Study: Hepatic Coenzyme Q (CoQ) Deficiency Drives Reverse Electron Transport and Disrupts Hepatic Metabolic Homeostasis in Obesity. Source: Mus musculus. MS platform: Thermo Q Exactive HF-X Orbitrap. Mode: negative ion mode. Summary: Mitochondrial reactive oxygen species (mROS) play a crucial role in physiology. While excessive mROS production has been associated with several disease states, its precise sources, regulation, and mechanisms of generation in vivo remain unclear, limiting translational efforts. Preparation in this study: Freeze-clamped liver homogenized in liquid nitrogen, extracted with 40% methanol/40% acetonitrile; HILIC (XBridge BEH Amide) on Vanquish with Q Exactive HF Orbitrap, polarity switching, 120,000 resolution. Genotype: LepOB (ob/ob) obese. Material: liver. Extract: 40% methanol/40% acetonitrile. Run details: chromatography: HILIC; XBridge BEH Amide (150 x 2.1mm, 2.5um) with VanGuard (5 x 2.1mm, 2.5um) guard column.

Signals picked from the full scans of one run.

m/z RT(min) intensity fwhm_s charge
200.893 8.88 1.5e4 8 -
202.027 8.88 1.5e4 65 -
143.992 8.88 1.2e4 36 -
368.038 8.90 1.1e5 6 -
510.062 8.90 9.6e4 6 -
134.866 8.90 9.0e4 11 -
532.044 8.90 5.8e4 7 -
347.053 8.90 5.3e4 6 -
504.045 8.90 4.9e4 6 -
450.041 8.90 4.3e4 6 -
608.030 8.90 4.0e4 6 -
444.024 8.90 3.2e4 7 -
586.048 8.90 2.8e4 6 -
526.027 8.90 2.5e4 6 -
614.048 8.90 2.1e4 6 -
315.927 8.90 1.3e4 21 -
630.013 8.90 1.3e4 6 -
332.982 8.93 1.6e4 44 -
237.953 8.93 1.2e4 14 -
517.056 8.95 6.2e4 6 -
154.063 8.95 3.6e4 4 -
343.070 8.95 1.3e4 18 -
328.996 8.98 8.0e4 7 -
350.978 8.98 7.3e4 7 -
270.932 8.98 4.5e4 4 -
432.981 8.98 3.8e4 7 -
187.098 8.98 2.3e4 18 -
313.931 8.98 1.8e4 17 -
514.984 8.98 1.6e4 6 -
192.989 9.00 1.5e5 7 -
326.961 9.00 1.1e5 6 -
365.002 9.00 1.1e5 6 -
268.974 9.00 1.1e5 6 -
335.013 9.00 9.9e4 8 -
118.942 9.00 8.3e4 7 -
274.992 9.00 8.0e4 8 -
290.956 9.00 7.8e4 6 -
200.945 9.00 6.7e4 8 -
98.956 9.00 6.7e4 6 -
356.995 9.00 6.6e4 8 -
212.963 9.00 6.5e4 6 -
386.984 9.00 4.3e4 6 -
312.938 9.00 3.9e4 6 -
484.952 9.00 3.3e4 6 -
194.928 9.00 3.2e4 6 -
462.970 9.00 3.0e4 6 -
196.055 9.00 3.0e4 21 -
216.910 9.00 2.9e4 4 -
276.931 9.00 2.8e4 8 -
334.920 9.00 2.7e4 6 -
254.950 9.00 2.6e4 7 -
388.924 9.00 2.6e4 6 -
304.115 9.00 2.4e4 8 -
296.974 9.00 2.3e4 6 -
468.987 9.00 2.3e4 6 -
408.966 9.00 2.2e4 6 -
282.948 9.00 2.1e4 18 -
178.963 9.00 2.0e4 17 -
438.998 9.00 1.9e4 8 -
485.995 9.00 1.5e4 17 -
447.005 9.00 1.5e4 6 -
240.938 9.00 1.3e4 20 -
372.960 9.00 1.2e4 6 -
165.020 9.02 1.5e5 7 -
121.030 9.02 1.5e5 95 -
90.971 9.02 1.2e5 66 -
168.991 9.02 6.7e4 7 -
159.066 9.02 2.5e4 13 -
173.082 9.02 2.0e4 14 -
157.051 9.02 2.0e4 17 -
196.905 9.02 1.5e4 20 -
318.848 9.02 1.3e4 6 -
135.030 9.04 3.9e4 13 -
189.077 9.04 1.6e4 8 -
425.569 9.07 4.7e4 5 -
175.061 9.07 2.1e4 11 -
806.082 9.07 2.0e4 6 -
425.081 9.07 1.8e4 13 -
308.099 9.07 1.7e4 7 -
187.061 9.07 1.4e4 20 -
744.106 9.09 1.4e5 6 1
189.052 9.09 1.3e5 6 -
684.085 9.09 1.3e5 6 -
406.934 9.09 9.0e4 7 -
562.036 9.09 7.6e4 7 -
145.051 9.09 7.0e4 10 -
147.030 9.09 6.3e4 21 -
408.930 9.09 6.2e4 4 -
724.078 9.09 3.9e4 6 -
390.919 9.09 3.4e4 4 -
760.072 9.09 3.3e4 6 -
330.953 9.09 3.0e4 7 -
470.892 9.09 2.9e4 6 -
88.988 9.09 2.8e4 39 -
328.957 9.09 2.5e4 8 -
141.921 9.09 2.5e4 38 -
117.056 9.09 1.5e4 36 -
173.046 9.09 1.5e4 14 -
314.894 9.11 1.5e5 10 -
156.943 9.11 1.5e5 8 -
298.879 9.11 1.5e5 6 -
258.918 9.11 1.4e5 7 -
99.972 9.11 1.3e5 10 -
177.949 9.11 1.3e5 8 -
242.904 9.11 1.2e5 6 -
235.920 9.11 1.1e5 8 -
317.922 9.11 1.0e5 7 -
200.893 9.11 9.8e4 11 -
296.883 9.11 9.7e4 8 -
260.914 9.11 9.5e4 6 -
156.997 9.11 8.9e4 13 -
380.847 9.11 8.8e4 6 -
256.922 9.11 8.6e4 7 -
100.969 9.11 8.6e4 8 -
200.986 9.11 8.4e4 13 -
78.966 9.11 7.4e4 11 -
297.937 9.11 7.2e4 8 -
300.874 9.11 7.0e4 6 -
321.880 9.11 6.4e4 6 -
198.897 9.11 6.2e4 13 -
277.874 9.11 5.8e4 10 -
294.887 9.11 5.7e4 11 -
322.877 9.11 5.6e4 6 -
301.908 9.11 5.1e4 8 -
295.941 9.11 5.1e4 8 -
182.938 9.11 5.1e4 6 -
262.910 9.11 5.0e4 6 -
372.864 9.11 5.0e4 8 -
262.948 9.11 4.9e4 8 -
254.927 9.11 4.5e4 8 -
290.903 9.11 4.5e4 7 -
161.046 9.11 4.4e4 15 -
319.918 9.11 4.3e4 8 -
299.912 9.11 3.9e4 7 -
292.900 9.11 3.8e4 6 -
436.822 9.11 3.8e4 7 -
650.038 9.11 3.6e4 6 -
434.827 9.11 3.5e4 7 -
160.934 9.11 3.4e4 7 -
438.818 9.11 3.4e4 6 -
337.849 9.11 3.3e4 7 -
400.892 9.11 2.9e4 6 -
261.952 9.11 2.9e4 8 -
340.926 9.11 2.8e4 7 -
224.948 9.11 2.8e4 6 -
195.914 9.11 2.7e4 25 -
202.946 9.11 2.6e4 8 -
100.926 9.11 2.5e4 31 -
142.979 9.11 2.5e4 10 -
402.888 9.11 2.5e4 6 -
284.915 9.11 2.4e4 6 -
342.921 9.11 2.3e4 7 -
259.918 9.11 2.3e4 6 -
159.894 9.11 2.3e4 8 -
297.883 9.11 2.1e4 6 -
202.982 9.11 2.0e4 8 -
299.933 9.11 2.0e4 6 -
440.814 9.11 2.0e4 6 -
454.833 9.11 1.8e4 6 -
282.954 9.11 1.6e4 6 -
300.930 9.11 1.5e4 6 -
201.893 9.11 1.5e4 13 -
200.950 9.11 1.4e4 11 -
243.903 9.11 1.4e4 6 -
312.898 9.14 1.1e5 11 1
278.871 9.14 4.1e4 10 -
356.848 9.14 3.7e4 9 -
98.956 9.14 2.9e4 11 -
175.953 9.14 2.8e4 27 -
315.893 9.14 2.8e4 10 -
318.922 9.14 2.8e4 9 -
432.830 9.14 2.6e4 9 -
258.957 9.14 2.3e4 13 -
338.930 9.14 2.2e4 9 -
239.945 9.14 1.6e4 10 -
336.934 9.14 1.4e4 8 -
97.931 9.14 1.4e4 41 -
396.900 9.14 1.2e4 6 -
211.002 9.16 3.1e4 6 -
415.000 9.16 1.6e4 6 -
215.937 9.16 1.5e4 15 -
393.018 9.16 1.4e4 7 -
334.846 9.16 1.3e4 11 -
144.916 9.18 5.9e4 34 -
430.834 9.18 3.8e4 14 -
366.993 9.18 2.5e4 6 -
187.906 9.18 2.5e4 30 -
194.856 9.18 2.4e4 8 -
509.017 9.18 2.3e4 6 -
145.914 9.18 1.3e4 37 -
171.911 9.18 1.2e4 23 -
121.013 9.18 1.2e4 162 -
118.927 9.21 1.1e5 22 -
345.011 9.21 1.0e5 6 -
350.861 9.21 9.2e4 23 1
405.032 9.21 8.4e4 6 -
134.895 9.21 8.3e4 20 -
427.014 9.21 7.1e4 6 -
237.953 9.21 5.5e4 20 -
176.895 9.21 4.5e4 9 -
270.889 9.21 3.5e4 25 -
136.892 9.21 2.5e4 21 -
218.942 9.21 2.3e4 22 -
448.996 9.21 1.7e4 6 -
111.020 9.21 1.6e4 22 -
156.921 9.21 1.2e4 20 -
273.883 9.23 1.5e5 23 1
314.930 9.23 6.0e4 21 1
160.893 9.23 4.5e4 20 -
156.895 9.23 4.4e4 17 -
103.004 9.23 3.7e4 21 -
168.043 9.23 3.1e4 6 -
234.959 9.23 2.0e4 18 -
321.131 9.23 1.2e4 13 -
238.870 9.25 1.6e5 16 -
547.121 9.25 1.4e5 5 -
487.100 9.25 1.1e5 5 -
196.904 9.25 1.1e5 18 1
239.872 9.25 8.3e4 19 -
162.894 9.25 7.6e4 18 -
270.943 9.25 7.4e4 25 -
188.940 9.25 5.9e4 45 -
228.932 9.25 5.2e4 25 -
159.894 9.25 4.7e4 13 -
286.974 9.25 4.7e4 28 -
310.935 9.25 3.1e4 22 -
164.896 9.25 3.1e4 20 -
161.894 9.25 3.0e4 18 -
158.893 9.25 2.6e4 18 -
318.848 9.25 2.4e4 17 -
386.921 9.25 1.8e4 10 -
376.907 9.25 1.6e4 14 -
193.911 9.25 1.6e4 18 -
368.977 9.25 1.6e4 18 -
236.871 9.28 7.6e4 16 -
294.904 9.28 1.9e4 19 -
194.957 9.28 1.7e4 13 -
315.849 9.28 1.7e4 17 -
116.906 9.28 1.5e4 13 -
428.932 9.28 1.4e4 22 -
369.022 9.30 7.7e4 5 -
451.025 9.30 2.5e4 5 -
194.858 9.30 1.9e4 16 -
116.952 9.30 1.6e4 13 -
237.871 9.32 1.3e5 19 -
273.891 9.32 1.3e5 23 -
234.872 9.32 1.3e5 19 -
129.020 9.32 1.2e5 10 -
242.873 9.32 7.2e4 21 -
85.030 9.32 6.2e4 14 -
282.020 9.32 5.1e4 4 -
598.021 9.32 3.7e4 4 -
198.990 9.32 3.7e4 27 -
691.017 9.32 2.8e4 7 -
274.891 9.32 1.8e4 20 -
316.848 9.32 1.7e4 14 -
351.868 9.32 1.5e4 14 -
315.938 9.32 1.4e4 24 -
312.850 9.32 1.4e4 16 -
767.003 9.32 1.3e4 6 -
609.012 9.35 8.7e4 7 1
255.881 9.35 5.1e4 22 -
292.946 9.35 3.8e4 47 -
177.903 9.35 3.7e4 24 -
630.994 9.35 3.4e4 7 -
197.994 9.35 3.0e4 39 -
208.935 9.35 2.9e4 43 -
111.009 9.35 2.9e4 10 -
669.033 9.35 2.6e4 7 -
256.961 9.35 2.4e4 42 -
221.031 9.35 2.2e4 18 -
663.016 9.35 1.9e4 7 -
126.905 9.35 1.8e4 42 -
254.961 9.35 1.7e4 21 -
685.000 9.35 1.6e4 8 -
333.858 9.35 1.3e4 26 -
95.980 9.37 8.4e4 32 -
162.960 9.37 8.1e4 45 -
116.906 9.37 2.0e4 20 -
178.984 9.37 1.7e4 16 -
233.924 9.40 3.0e4 42 -
503.162 9.40 3.0e4 9 -
563.184 9.40 2.3e4 12 -
136.863 9.40 2.2e4 12 -
154.028 9.42 1.8e4 7 -
706.986 9.42 1.6e4 8 -
428.838 9.42 1.3e4 26 -
282.958 9.47 7.5e4 24 -
216.929 9.47 5.4e4 14 -
304.940 9.47 2.6e4 25 -
364.961 9.47 2.3e4 24 -
342.896 9.47 1.8e4 11 -
198.918 9.47 1.7e4 12 -
418.882 9.47 1.2e4 11 -
174.947 9.49 1.0e5 21 -
260.976 9.49 7.8e4 25 -
276.941 9.49 4.4e4 24 -
200.955 9.49 4.3e4 24 -
240.947 9.49 3.2e4 24 -
254.959 9.49 3.2e4 19 -
194.947 9.49 2.5e4 11 -
175.025 9.49 2.5e4 6 -
358.944 9.49 2.2e4 27 -
260.892 9.49 2.0e4 17 -
176.936 9.49 1.7e4 12 -
278.932 9.49 1.6e4 22 -
320.914 9.49 1.5e4 11 -
336.879 9.49 1.3e4 9 -
336.888 9.49 1.3e4 9 -
194.938 9.52 1.5e4 25 -
118.952 9.52 1.3e4 14 -
378.981 9.52 1.2e4 7 -
341.026 9.55 1.7e4 7 -
337.083 9.55 1.3e4 11 -
334.126 9.55 1.3e4 9 -
322.045 9.57 1.5e5 6 -
222.015 9.57 6.8e4 9 -
259.971 9.57 2.4e4 6 -
326.000 9.57 1.6e4 9 -
237.989 9.57 1.4e4 6 -
304.018 9.59 2.1e4 7 -
395.088 9.59 1.8e4 6 -
629.136 9.62 1.3e5 7 -
146.046 9.62 3.6e4 7 -
146.966 9.65 2.0e4 18 -
144.976 9.67 2.7e4 41 -
156.944 9.67 1.9e4 31 -
95.980 9.69 8.8e4 22 -
155.947 9.72 4.0e4 45 -
384.033 9.72 2.9e4 7 -
311.015 9.72 1.6e4 6 -
121.014 9.72 1.2e4 32 -
232.979 9.74 1.1e5 44 -
519.157 9.74 5.8e4 6 -
134.866 9.74 4.8e4 19 -
371.036 9.74 3.2e4 6 -
242.965 9.74 2.8e4 9 -
160.962 9.74 2.7e4 7 -
313.931 9.74 2.2e4 31 -
153.017 9.74 1.7e4 7 -
199.002 9.74 1.5e4 6 -
220.983 9.74 1.2e4 6 -
261.038 9.76 2.0e4 7 -
341.026 9.76 2.0e4 12 -
141.048 9.82 1.5e4 35 -
212.033 9.84 3.8e4 10 -
338.067 9.84 2.9e4 11 -
333.527 9.89 9.1e4 12 -
319.044 9.89 4.4e4 8 -
395.501 9.89 2.8e4 13 -
205.036 9.89 2.1e4 12 -
705.033 9.89 1.7e4 8 -
523.990 9.89 1.7e4 12 -
239.970 9.89 1.7e4 21 -
571.022 9.89 1.7e4 7 -
428.478 9.89 1.5e4 26 -
633.127 9.91 9.1e4 12 1
304.061 9.91 8.8e4 12 -
676.053 9.91 8.3e4 12 1
191.020 9.91 7.9e4 12 -
684.050 9.91 7.6e4 7 2
683.051 9.91 7.4e4 8 2
448.004 9.91 7.0e4 12 -
321.993 9.91 6.7e4 9 -
366.991 9.91 4.3e4 9 -
306.067 9.91 4.1e4 12 2
260.071 9.91 3.4e4 11 -
695.543 9.91 2.9e4 8 -
398.509 9.91 2.9e4 15 1
323.991 9.91 2.8e4 11 -
306.076 9.91 2.7e4 9 -
673.561 9.91 2.7e4 7 -
694.543 9.91 2.5e4 7 -
137.908 9.91 2.2e4 11 -
314.894 9.91 2.1e4 11 -
320.985 9.91 2.0e4 9 -
184.986 9.91 1.9e4 19 -
367.999 9.91 1.8e4 7 -
417.487 9.91 1.8e4 11 -
317.922 9.91 1.6e4 27 -
706.033 9.91 1.5e4 8 -
436.502 9.91 1.4e4 9 -
744.029 9.91 1.4e4 5 -
772.029 9.91 1.4e4 11 -
182.940 9.91 1.4e4 24 -
466.471 9.91 1.2e4 5 -
272.891 9.91 1.2e4 19 -
92.977 9.93 7.2e4 24 -
716.024 9.93 6.5e4 12 1
668.064 9.93 6.3e4 16 -
354.499 9.93 3.8e4 11 -
270.856 9.93 3.7e4 28 -
337.523 9.93 3.3e4 8 -
738.006 9.93 3.2e4 15 1
94.975 9.93 3.1e4 21 -
355.498 9.93 2.8e4 11 -
655.109 9.93 2.7e4 19 -
776.046 9.93 2.5e4 12 1
672.561 9.93 2.4e4 5 -
792.019 9.93 2.0e4 9 -
